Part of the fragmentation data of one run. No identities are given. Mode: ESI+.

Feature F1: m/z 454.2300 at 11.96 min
Big peaks (over 30%): 210.1848 227.0828 | Mid-size peaks (5 to 30%): 133.0641 135.0801 209.1173 209.2014 211.1881 227.2106 233.1506 374.3132

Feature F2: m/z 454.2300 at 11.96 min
Big peaks (over 30%): 437.2216 | Mid-size peaks (5 to 30%): 210.1555 227.1536 435.3776 436.4628 | Small peaks (up to 5%): 209.0950 244.1784 319.1104 418.3171 419.2535

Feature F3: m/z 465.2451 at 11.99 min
Big peaks (over 30%): 395.2214 447.2316 | Mid-size peaks (5 to 30%): 291.2181 351.2282 391.1951 405.1722 409.2115 419.2306 429.3011 448.2946

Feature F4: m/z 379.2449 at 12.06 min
Big peaks (over 30%): 279.1270 361.2046 | Mid-size peaks (5 to 30%): 259.1222 349.2177 | Small peaks (up to 5%): 261.1502 280.1715 323.1082 333.1837 347.1409 362.1478

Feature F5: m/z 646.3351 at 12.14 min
Big peaks (over 30%): 535.3049 628.5817 | Mid-size peaks (5 to 30%): 135.0221 273.1404 419.2563 428.4154 528.5181 611.3037 629.3953 | Small peaks (up to 5%): 473.2996

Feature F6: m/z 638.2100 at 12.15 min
Big peaks (over 30%): 149.0230 193.0492 194.0524 621.1859 | Mid-size peaks (5 to 30%): 150.0263 195.0544 360.0791 386.0940 387.0966 535.1121

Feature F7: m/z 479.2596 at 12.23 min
Big peaks (over 30%): 461.1915 462.2393 | Mid-size peaks (5 to 30%): 391.2121 409.2510 423.1889 433.2683 444.3969 460.5542 470.1583 470.8091

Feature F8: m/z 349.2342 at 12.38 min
Big peaks (over 30%): 249.1222 279.1214 | Mid-size peaks (5 to 30%): 319.2009 321.2122 331.2030 | Small peaks (up to 5%): 179.0297 221.1545 261.0912 297.1236 303.1551

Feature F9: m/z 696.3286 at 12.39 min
Big peaks (over 30%): 493.2509 | Mid-size peaks (5 to 30%): 227.0333 511.2357 678.4658 679.3282 | Small peaks (up to 5%): 585.2510 661.4208

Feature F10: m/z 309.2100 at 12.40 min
Big peaks (over 30%): 221.0795 253.1191 277.1681 | Mid-size peaks (5 to 30%): 115.0989 263.2401 291.2710 | Small peaks (up to 5%): 161.1263 193.0456 259.2701 281.2543

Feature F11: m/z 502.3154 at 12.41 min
Big peaks (over 30%): 482.1548 484.2867 485.3224 493.7325 | Mid-size peaks (5 to 30%): 361.2382 415.2059 456.3086 467.3362 483.3211 494.3654

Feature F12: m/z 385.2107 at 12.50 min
Big peaks (over 30%): 249.1458 349.2341 | Mid-size peaks (5 to 30%): 221.1509 279.1563 285.1225 331.2238 341.0653 385.2106 | Small peaks (up to 5%): 193.0495 261.1461

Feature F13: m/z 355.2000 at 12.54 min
Big peaks (over 30%): 221.1509 249.1460 319.2240 | Mid-size peaks (5 to 30%): 215.0442 285.1235 355.2009 | Small peaks (up to 5%): 179.0676 267.1563 285.0098 291.2294

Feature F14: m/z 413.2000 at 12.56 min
Big peaks (over 30%): 279.0812 | Mid-size peaks (5 to 30%): 119.0407 132.9827 395.1807 | Small peaks (up to 5%): 261.0590 263.0438 367.2510

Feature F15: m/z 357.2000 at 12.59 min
Big peaks (over 30%): 221.1507 249.1457 319.2236 | Mid-size peaks (5 to 30%): 179.0674 217.0410 222.1544 287.1192 291.2289 320.2271 357.1981

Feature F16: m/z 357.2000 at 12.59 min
Big peaks (over 30%): 319.2073 | Mid-size peaks (5 to 30%): 287.0956 320.2137 321.2221 | Small peaks (up to 5%): 216.9997 249.1325 286.1180 301.1046 339.1886

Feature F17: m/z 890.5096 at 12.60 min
Big peaks (over 30%): 801.4498 855.4805 | Mid-size peaks (5 to 30%): 255.1125 401.1790 455.2557 473.2750 601.3293 655.3963 673.4038 873.5017

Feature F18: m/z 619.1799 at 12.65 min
Big peaks (over 30%): 533.1286 601.4775 602.3687 610.1852 | Mid-size peaks (5 to 30%): 148.9557 193.0142 385.0984 510.1209 574.4715 610.8804

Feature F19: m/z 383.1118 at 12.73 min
Big peaks (over 30%): 148.9729 217.0373 297.0261 | Mid-size peaks (5 to 30%): 347.2182 365.2187 | Small peaks (up to 5%): 119.0464 217.8390 281.0594 313.1707 364.2527

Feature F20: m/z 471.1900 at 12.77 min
Big peaks (over 30%): 149.0232 150.0265 217.0860 218.0892 384.1153 385.1180 471.1921 | Mid-size peaks (5 to 30%): 151.0278 219.0916 236.0997

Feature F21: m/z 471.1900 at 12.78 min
Big peaks (over 30%): 384.1016 385.0935 | Mid-size peaks (5 to 30%): 148.9446 217.0254 218.0361 235.0364 236.0313 297.9958 383.1160 | Small peaks (up to 5%): 237.0416

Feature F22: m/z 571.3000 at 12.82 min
Big peaks (over 30%): 135.0104 136.0122 285.0989 286.0964 287.1091 325.1437 326.1460 327.1445 328.1491 329.1611

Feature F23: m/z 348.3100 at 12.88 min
Big peaks (over 30%): 256.2362 330.2597 348.3125 | Mid-size peaks (5 to 30%): 122.0271 166.0860 292.1362 300.2505 313.2761 331.2399 | Small peaks (up to 5%): 260.3193

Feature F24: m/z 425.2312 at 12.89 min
Big peaks (over 30%): 119.0562 | Mid-size peaks (5 to 30%): 133.0368 141.0463 161.1106 187.0877 215.0717 275.1449 291.1365 407.2874 408.3231

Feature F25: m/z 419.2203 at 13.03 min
Big peaks (over 30%): 135.0298 402.2955 | Mid-size peaks (5 to 30%): 107.0151 325.1485 345.2067 349.2404 363.1422 384.2913 385.2826 401.2185

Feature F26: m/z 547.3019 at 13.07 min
Big peaks (over 30%): 517.1181 529.3611 530.2870 538.5018 | Mid-size peaks (5 to 30%): 207.8937 406.2989 442.2603 460.2434 475.1505 511.2955

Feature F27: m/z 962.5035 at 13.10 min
Big peaks (over 30%): 493.2624 777.3954 | Mid-size peaks (5 to 30%): 945.5182 | Small peaks (up to 5%): 209.0410 325.1325 494.3788 737.4104 778.1078 944.6451

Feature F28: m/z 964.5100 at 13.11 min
Big peaks (over 30%): 494.2515 495.2895 778.4656 779.4583 947.5272 | Mid-size peaks (5 to 30%): 493.2762 777.4962 929.5629 946.5760 | Small peaks (up to 5%): 209.1313

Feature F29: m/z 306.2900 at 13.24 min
Big peaks (over 30%): 257.2329 287.2564 | Mid-size peaks (5 to 30%): 122.0430 123.0397 256.2376 258.2072 288.2586 | Small peaks (up to 5%): 74.0872 261.2551 269.3029

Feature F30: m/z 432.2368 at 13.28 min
Big peaks (over 30%): 361.2259 415.1987 | Mid-size peaks (5 to 30%): 288.2874 320.8596 322.9383 362.2036 376.0714 386.2060 397.2565 414.2697

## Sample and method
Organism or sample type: Homo sapiens
Instrument: LTQ Orbitrap Velos
Preparation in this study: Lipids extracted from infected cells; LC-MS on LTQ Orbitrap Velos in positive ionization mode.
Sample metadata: dose: MOI 5; material: cells; treatment: mock infection; strain: 2B4; method: lipidomics, positive ionization, LTQ Orbitrap Velos; time: 0 h post-infection
Title: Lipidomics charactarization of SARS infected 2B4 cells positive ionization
